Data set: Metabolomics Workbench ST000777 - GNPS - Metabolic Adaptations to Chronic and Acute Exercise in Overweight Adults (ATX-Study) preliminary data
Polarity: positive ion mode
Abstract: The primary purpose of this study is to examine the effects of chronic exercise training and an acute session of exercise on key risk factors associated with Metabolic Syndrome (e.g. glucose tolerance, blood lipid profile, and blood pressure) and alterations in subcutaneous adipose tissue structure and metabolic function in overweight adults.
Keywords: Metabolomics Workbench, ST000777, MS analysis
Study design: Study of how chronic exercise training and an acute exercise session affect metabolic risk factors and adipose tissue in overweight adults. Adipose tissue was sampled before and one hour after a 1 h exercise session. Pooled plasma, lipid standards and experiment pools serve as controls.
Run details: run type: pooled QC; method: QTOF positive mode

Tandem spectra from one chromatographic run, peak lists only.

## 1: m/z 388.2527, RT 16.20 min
388.2539=100
371.3184=46
371.2251=35
327.9013=29
241.1739=25
327.9355=20
371.2387=17
88.1142=15
259.1932=15
327.9547=12
220.9687=10
328.0863=8
102.1309=7
133.0842=5

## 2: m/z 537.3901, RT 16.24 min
537.3942=100
282.0517=6
281.0522=6
504.1132=4
477.2087=4
520.1307=2
416.0399=2
477.0708=1
147.0666=1
459.1962=1
221.0809=1

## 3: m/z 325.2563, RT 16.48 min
88.1137=100
264.9911=91
223.1090=34
220.9722=32
283.1681=21
238.1570=19
264.9591=18
224.1474=17
308.2011=16
104.9958=14
222.9551=13
208.1701=13
204.9350=13
266.9783=11

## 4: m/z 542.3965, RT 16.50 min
542.4042=100
507.3349=45
88.1137=20
253.0386=13
225.0041=11
457.1487=11
495.3057=9
423.0885=6
206.9882=5
525.3174=5
507.3690=5
438.0877=4
235.0247=3
482.2696=3

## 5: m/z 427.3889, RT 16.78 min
344.9858=100
262.9792=75
185.1129=63
88.1120=58
315.1849=36
323.0249=32
323.0387=18
367.0096=10

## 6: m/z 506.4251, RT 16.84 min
506.4267=100
116.1423=57
88.1120=30
102.1271=7

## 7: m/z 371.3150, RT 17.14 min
310.9828=100
355.0623=78
371.3174=66
266.9948=52
289.1352=51
250.9851=51
311.1359=50
129.0543=43
59.0633=41
251.0246=36
250.8848=30
311.0388=27
88.1165=21
328.9979=21

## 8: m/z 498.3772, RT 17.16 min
498.3828=100
413.2708=58
372.9689=57
88.1139=20
385.0075=19
463.0887=13
438.0266=8
463.1163=8
438.1675=7
394.0574=7
378.0596=7
358.9409=7
263.0504=6
301.1347=6

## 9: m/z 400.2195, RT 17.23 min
383.2828=100
271.1524=58
88.1126=38
339.9633=31
327.2013=11
355.1892=6
121.0692=5
235.9498=5

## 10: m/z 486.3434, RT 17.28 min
88.1130=100
365.9530=92
269.1046=53
426.1184=33
365.0211=31
363.9514=31
347.9380=30
305.9277=28
426.1656=25
366.9315=23
347.8524=22
261.9032=20
399.2755=16
398.0777=16

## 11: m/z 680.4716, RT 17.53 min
663.4536=100
607.3901=31
495.2671=26
551.3246=18
680.4617=6

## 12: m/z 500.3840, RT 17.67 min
102.1293=100
374.9641=71
357.1467=28
415.1028=15
88.1138=14

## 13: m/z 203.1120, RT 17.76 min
143.0554=100
82.9995=55
203.1136=48
101.0103=44
143.0204=3

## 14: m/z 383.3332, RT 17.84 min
383.3325=100
322.9933=13
158.9035=12
322.9032=10
262.9213=8
130.9339=6
88.1099=5
112.9220=5
296.1545=5
164.9229=5
339.0091=4
174.9270=3
237.1278=3
185.1297=3

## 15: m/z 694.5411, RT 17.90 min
579.5368=100
694.5372=25
253.2581=3

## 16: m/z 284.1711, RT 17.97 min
239.1488=100
267.1430=88
133.0876=40
88.1120=26
89.0588=15
199.1849=11
121.0988=9
267.1646=4
267.1830=4
195.1203=4

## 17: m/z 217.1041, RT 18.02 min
217.1027=100
98.9761=62
157.0171=29
157.0286=10
156.8920=6
56.9659=3
114.9185=3
99.0156=2

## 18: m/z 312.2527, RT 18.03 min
312.2571=100
183.0996=87
239.1483=77
295.1945=44
211.1037=35
73.0324=32
267.1365=10
267.1541=10
121.0694=5
77.0393=4
165.0925=4
133.0842=3
123.0584=3
89.0598=3

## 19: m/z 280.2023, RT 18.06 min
98.9763=100
159.0330=49
160.0364=39
159.9980=38
158.9957=34
220.0956=25
99.9801=23
220.0596=15
220.0173=8
202.0466=8
219.0974=6
54.9888=6
158.0130=6
201.0527=6

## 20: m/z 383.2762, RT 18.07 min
322.9930=100
130.9329=59
218.9486=44
172.9819=43
219.0152=33
339.0022=31
257.0045=31
240.9826=30
218.9099=29
261.0011=23
322.9737=22
201.0080=19
278.9784=15
323.0489=14

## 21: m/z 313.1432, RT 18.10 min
149.0236=100
313.1438=89
91.0563=72
205.0869=45
239.0720=15
186.8863=8
192.8999=6
184.1005=6
294.8638=5
234.8908=5
183.1073=2

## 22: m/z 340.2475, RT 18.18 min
298.1836=100
211.1033=80
280.0474=55
256.9614=53
159.0037=52
220.0076=49
323.1974=45
279.9258=42
98.9755=41
180.9800=37
219.9469=25
211.0966=12
159.0384=10

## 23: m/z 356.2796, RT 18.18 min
227.1290=100
339.2520=43
89.0578=25
165.0888=18
235.8970=14
251.9044=13
283.1715=9
73.0292=6
121.0577=6
121.0685=6
205.1066=4

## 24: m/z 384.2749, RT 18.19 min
384.2743=100
323.9961=46
255.1265=42
288.9301=18
217.9688=18
227.1351=17
340.0181=17
175.9255=11
263.9663=10
157.9100=9
218.9433=9
323.9286=8
257.9256=7
201.9714=6

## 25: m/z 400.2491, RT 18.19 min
339.9732=100
383.2761=88
338.9689=66
271.1511=60
400.2530=45
88.1152=42
257.9597=20
256.9642=17
279.9317=17
133.0923=12
257.9724=11
121.0650=11
180.9782=10
218.9329=7

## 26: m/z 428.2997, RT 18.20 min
428.2988=100
271.1554=21
299.1464=18
102.1268=17
383.2765=12
88.1112=10
100.1169=10
121.0659=9
411.2656=8
165.0907=7
233.1918=6
299.1605=5
220.0045=4
183.0929=3

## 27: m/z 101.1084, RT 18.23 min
101.1089=100
59.0631=27
84.0905=13
56.0615=13
55.0576=9
83.0002=3
73.9531=2
83.0872=1
60.0494=1
60.0433=1
56.9912=1

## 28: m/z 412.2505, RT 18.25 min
412.2542=100
100.1139=90
274.9425=53
352.0060=42
236.9578=30
88.1112=16
351.9695=14
333.9011=14
291.9220=13
255.8755=12
83.0841=9
307.9447=9
55.0575=7
102.1299=5

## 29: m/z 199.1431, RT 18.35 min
157.9750=100
199.1418=50
98.9620=39
181.0248=21
116.9484=18
138.9651=16
157.0932=16
180.9750=15
57.9356=9
98.9772=9
138.9564=7
180.9818=6
144.9587=5
139.0071=5

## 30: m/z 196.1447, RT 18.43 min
196.1419=100
179.0956=61
154.9791=59
113.9533=48
161.0818=22
71.9391=18
151.0894=13
73.0324=12
